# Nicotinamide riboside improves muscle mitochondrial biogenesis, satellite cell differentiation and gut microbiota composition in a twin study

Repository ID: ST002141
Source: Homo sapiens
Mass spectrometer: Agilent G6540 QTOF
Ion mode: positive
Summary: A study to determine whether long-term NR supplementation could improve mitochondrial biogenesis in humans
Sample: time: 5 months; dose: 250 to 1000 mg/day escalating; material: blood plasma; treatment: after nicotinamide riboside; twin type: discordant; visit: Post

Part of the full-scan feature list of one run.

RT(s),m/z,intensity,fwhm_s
288,265.114,4.1e2,9
289,288.288,1.1e3,3
289,215.126,5.6e2,9
289,1071.769,5.3e2,4
289,210.161,4.5e2,4
289,249.156,4.5e2,9
289,1508.660,4.4e2,4
289,1316.748,4.0e2,10
289,1084.775,3.8e2,3
290,259.151,8.2e2,6
290,964.778,8.0e2,5
290,138.055,5.7e2,5
290,1356.727,5.3e2,4
290,472.897,4.3e2,4
290,1152.766,4.0e2,6
290,1003.789,3.9e2,2
290,243.286,9.4e2,3
290,212.143,6.7e2,7
290,1304.712,6.6e2,4
290,1440.684,5.7e2,4
290,175.107,5.0e2,6
290,409.369,4.2e2,13
290,1424.717,4.1e2,5
290,1288.745,4.1e2,6
290,1037.777,4.0e2,5
290,156.112,3.9e2,5
291,608.874,1.5e3,9
291,255.098,1.0e3,2
291,72.081,8.6e2,5
291,183.110,8.3e2,5
291,1032.764,7.0e2,7
291,948.814,6.7e2,5
291,228.196,5.7e2,6
291,1016.803,5.5e2,3
291,1236.727,5.5e2,7
291,125.032,5.4e2,13
291,1372.698,5.4e2,5
291,1220.758,4.8e2,6
291,898.792,3.7e2,2
291,217.104,1.4e3,17
291,126.104,1.1e3,3
291,116.070,9.7e2,4
291,556.857,9.4e2,12
291,488.868,8.5e2,3
291,1100.753,7.3e2,7
291,1168.741,7.2e2,5
291,762.819,7.1e2,4
291,171.150,4.2e2,6
291,153.141,4.0e2,5
291,1034.765,4.0e2,4
292,896.791,9.1e2,11
292,230.157,7.0e2,9
292,439.378,5.5e2,7
292,497.421,5.3e2,18
292,880.822,5.2e2,11
292,628.495,4.9e2,5
292,256.176,4.9e2,8
293,540.887,1.1e3,10
293,237.233,4.5e2,5
293,203.063,4.5e2,6
293,587.546,4.0e2,7
293,425.364,4.0e2,9
293,194.022,1.7e3,2
293,250.178,1.4e3,5
293,533.957,1.1e3,2
293,133.032,1.1e3,3
293,465.970,9.3e2,3
293,104.052,8.3e2,2
293,941.879,6.6e2,2
293,805.909,6.5e2,3
293,559.515,6.3e2,14
293,873.893,5.8e2,2
293,601.945,5.7e2,4
293,322.284,5.3e2,20
293,450.316,5.2e2,7
293,711.920,4.5e2,2
294,329.997,1.3e3,3
294,377.324,5.8e2,15
294,144.102,1.1e3,4
294,760.820,9.9e2,12
294,490.869,5.4e2,10
294,676.864,4.5e2,8
294,685.431,4.2e2,11
295,828.807,8.5e2,10
295,558.857,5.1e2,12
295,694.830,5.0e2,11
295,157.133,4.5e2,5
295,144.064,4.4e2,11
295,199.128,4.3e2,10
295,285.295,4.2e2,5
296,692.831,9.8e2,10
296,360.323,8.0e2,15
296,79.990,7.9e2,11
296,237.171,6.7e2,7
296,354.894,5.1e2,4
296,830.805,4.4e2,8
296,1032.775,4.3e2,6
296,242.224,4.0e2,10
296,122.054,3.9e2,4
296,488.871,1.1e3,7
296,439.382,1.0e3,37
296,472.900,4.5e2,7
296,156.043,3.9e2,5
297,526.430,1.9e3,101
297,103.955,1.8e3,13
297,420.883,1.3e3,11
297,352.897,1.1e3,10
297,624.845,9.1e2,10
297,364.340,8.4e2,21
298,251.182,6.2e2,9
298,155.117,5.2e2,7
298,259.152,4.7e2,5
298,615.486,4.1e2,9
298,626.841,3.9e2,8
298,541.455,3.7e2,4
298,216.922,1.7e3,10
298,413.265,1.1e3,20
298,226.159,1.0e3,12
298,382.379,7.8e2,5
299,173.079,2.1e3,20
299,408.367,1.4e3,43
299,139.049,3.8e2,10
299,273.165,4.3e2,5
300,482.404,2.3e3,97
300,218.919,7.6e2,8
301,338.341,1.8e3,15
301,175.108,8.5e2,6
301,284.909,6.7e2,7
301,237.167,6.2e2,9
301,122.051,4.2e2,6
301,145.985,3.9e2,6
301,382.377,9.7e2,6
301,209.137,6.6e2,9
301,187.143,5.8e2,3
301,157.133,4.9e2,3
302,280.986,2.2e3,4
302,395.355,6.4e2,46
302,142.097,6.1e2,14
302,702.532,5.6e2,6
302,266.223,4.1e2,11
302,195.185,4.0e2,6
302,512.414,1.3e3,42
302,223.154,8.4e2,21
302,234.981,8.1e2,5
302,470.996,7.7e2,2
302,538.981,7.6e2,3
302,333.299,6.2e2,12
302,360.925,5.3e2,4
302,370.952,4.6e2,6
302,156.077,4.6e2,4
302,289.293,4.5e2,7
302,237.233,4.3e2,7
303,593.019,2.1e3,2
303,259.004,1.8e3,4
303,270.957,1.3e3,6
304,348.973,1.4e3,4
304,460.966,7.5e2,3
304,424.362,1.5e3,96
304,158.067,5.9e2,7
305,216.922,1.4e3,10
305,241.155,1.3e3,23
305,453.397,6.5e2,13
305,82.945,6.3e2,7
305,644.490,4.6e2,11
305,541.445,3.8e2,4
305,180.049,1.3e3,4
305,308.293,7.6e2,11
305,251.184,6.9e2,6
305,707.490,6.3e2,4
305,210.162,5.5e2,14
305,284.908,5.3e2,15
306,228.196,9.1e2,8
306,377.328,8.6e2,6
306,222.112,8.3e2,9
306,193.142,7.9e2,4
306,242.154,3.9e2,7
307,570.457,1.4e3,131
307,298.024,8.4e2,4
307,156.112,6.7e2,6
307,557.443,4.1e2,20
307,140.068,1.5e3,5
307,295.211,9.1e2,17
307,55.054,9.0e2,3
307,208.135,4.6e2,7
307,599.236,4.1e2,3
307,565.567,4.1e2,7
307,409.373,3.8e2,11
308,129.102,9.1e2,12
308,200.068,7.7e2,2
308,174.124,6.6e2,13
308,125.021,5.6e2,3
308,386.121,5.5e2,4
308,139.053,5.2e2,6
309,297.080,1.4e3,2
309,228.022,1.2e3,3
309,60.081,1.1e3,3
309,217.993,8.8e2,3
309,219.027,6.3e2,6
309,431.981,5.6e2,4
309,491.013,5.2e2,3
309,195.185,4.5e2,12
309,430.161,1.8e3,4
309,359.124,1.4e3,4
309,154.026,1.2e3,2
309,537.534,5.8e2,9
309,501.192,5.2e2,4
309,489.942,4.6e2,2
310,527.433,7.6e2,13
310,391.340,5.9e2,6
310,316.320,4.8e2,29
310,179.126,4.5e2,17
310,143.117,7.0e2,29
311,227.154,5.4e2,6
311,435.323,4.9e2,7
312,237.232,7.8e2,4
312,114.055,7.4e2,3
312,119.016,7.1e2,2
312,707.490,6.9e2,5
312,136.043,6.8e2,2
312,59.060,5.4e2,10
312,350.325,1.2e3,34
312,614.481,1.1e3,39
312,311.312,5.9e2,5
313,208.134,6.8e2,2
313,215.137,5.5e2,5
313,134.966,4.4e2,4
313,644.496,3.9e2,5
313,239.149,1.3e3,15
313,382.377,9.2e2,10
313,142.097,7.4e2,11
313,145.985,4.9e2,8
314,132.076,8.5e2,3
314,265.115,4.6e2,10
314,211.143,4.6e2,6
314,308.297,4.5e2,4
314,114.065,4.4e2,7
314,267.177,4.1e2,6
315,658.508,7.9e2,10
315,144.064,5.0e2,7
315,333.300,4.8e2,18
315,497.420,4.2e2,20
315,166.121,4.2e2,7
315,242.220,3.8e2,7
315,205.065,9.5e2,2
315,450.317,5.5e2,23
315,156.948,5.5e2,7
315,541.449,4.9e2,5
315,170.128,4.4e2,11
316,272.234,5.3e2,7
316,90.935,4.4e2,4
316,391.343,4.0e2,8
316,164.116,3.7e2,4
316,173.079,1.5e3,12
316,174.127,6.0e2,3
316,212.174,5.6e2,8
316,309.225,5.5e2,20
317,140.068,1.7e3,20
317,237.169,8.5e2,27
317,559.514,5.7e2,21
317,288.089,5.0e2,2
317,157.132,4.5e2,9
317,276.194,4.2e2,17
317,615.484,3.8e2,20
318,250.177,9.4e2,14
318,196.125,9.1e2,4
318,569.378,5.4e2,17
318,686.436,4.3e2,6
318,173.129,7.1e2,4
318,171.148,4.2e2,5
318,435.319,4.0e2,4
319,425.365,6.6e2,12
319,322.285,5.9e2,31
319,89.060,4.8e2,9
319,362.019,4.3e2,4
319,215.091,3.9e2,4
320,528.195,6.8e2,4
320,432.157,5.3e2,4
320,222.036,4.8e2,4
320,295.214,4.5e2,6
320,432.123,4.5e2,5
320,502.196,4.4e2,5
320,123.044,1.9e3,3
320,416.145,1.4e3,4
320,496.419,1.2e3,53
320,599.232,1.0e3,4
320,119.049,9.7e2,2
320,138.057,7.0e2,24
320,122.054,5.0e2,16
320,142.948,4.2e2,6
321,406.328,8.9e2,31
321,266.174,7.1e2,11
321,472.171,6.3e2,3
321,457.161,5.7e2,9
321,359.126,1.6e3,4
321,685.432,1.1e3,20
321,584.472,7.7e2,17
321,334.137,7.1e2,13
321,209.139,5.8e2,16
321,128.081,5.7e2,16
321,587.545,5.1e2,16
321,146.092,4.9e2,4
322,212.146,1.1e3,34
323,199.130,1.1e3,6
323,377.321,7.2e2,13
323,367.139,5.9e2,4
323,266.222,5.5e2,6
323,224.095,4.3e2,16
323,276.144,2.2e3,3
323,359.123,1.9e3,16
323,431.163,7.0e2,14
323,211.072,4.2e2,5
324,174.122,5.5e2,6
324,158.092,4.3e2,4
324,483.407,9.7e2,26
324,199.102,6.5e2,9
324,289.070,6.0e2,11
324,295.211,5.7e2,22
324,169.096,4.2e2,10
325,556.441,9.9e2,92
325,143.082,8.9e2,4
325,376.298,8.5e2,9
325,163.060,6.0e2,10
326,361.326,2.1e3,16
326,378.325,6.2e2,12
326,105.074,5.5e2,20
326,644.490,4.7e2,11
326,148.096,4.5e2,12
326,265.117,3.8e2,12
326,80.948,1.4e3,31
326,256.174,6.3e2,25
326,241.127,5.9e2,2
327,367.142,6.9e2,10
327,390.105,6.5e2,9
327,528.194,4.6e2,11
327,453.396,4.4e2,11
327,115.086,4.2e2,15
327,413.265,1.9e3,21
327,222.112,9.9e2,43
327,686.435,6.3e2,11
327,281.194,4.7e2,13
328,198.159,6.6e2,4
328,502.199,5.5e2,10
328,226.189,4.8e2,6
328,865.494,3.8e2,13
328,90.935,3.7e2,5
329,413.082,1.6e3,15
329,408.365,1.6e3,7
329,152.072,1.0e3,3
329,388.355,4.8e2,11
329,394.164,3.8e2,4
329,180.087,1.5e3,14
329,195.075,9.6e2,4
329,266.172,9.6e2,13
329,414.268,7.0e2,12
329,412.087,4.9e2,8
329,139.050,4.8e2,6
330,501.196,1.6e3,20
330,386.122,1.1e3,18
330,231.083,4.1e2,10
330,679.510,3.9e2,5
331,145.097,1.0e3,6
331,358.305,4.2e2,9
331,145.050,4.2e2,11
331,416.144,9.9e2,10
331,82.945,6.4e2,6
331,187.056,6.0e2,11
331,363.309,4.9e2,8
331,208.134,4.4e2,5
331,474.185,4.1e2,5
331,263.070,3.9e2,4
332,391.101,1.8e3,12
332,161.092,1.5e3,2
332,250.179,6.4e2,8
332,159.112,5.8e2,4
332,407.074,5.2e2,7
332,497.425,4.5e2,9
332,429.054,4.3e2,15
332,237.233,6.4e2,8
332,171.149,3.9e2,8
333,168.123,1.4e3,20
333,155.081,6.7e2,16
333,171.186,5.1e2,9
333,210.158,4.7e2,5
334,212.175,5.8e2,5
334,114.065,5.0e2,7
334,432.120,5.0e2,6
334,272.231,4.8e2,4
334,702.530,4.3e2,7
334,217.106,4.3e2,3
335,441.996,1.9e3,4
335,644.491,3.7e2,9
335,525.045,1.5e3,2
335,143.048,1.2e3,3
335,400.029,9.4e2,2
335,231.083,6.7e2,6
335,212.173,4.1e2,9
336,148.004,2.2e3,4
336,817.040,2.0e3,3
336,839.018,1.4e3,3
336,278.123,1.3e3,2
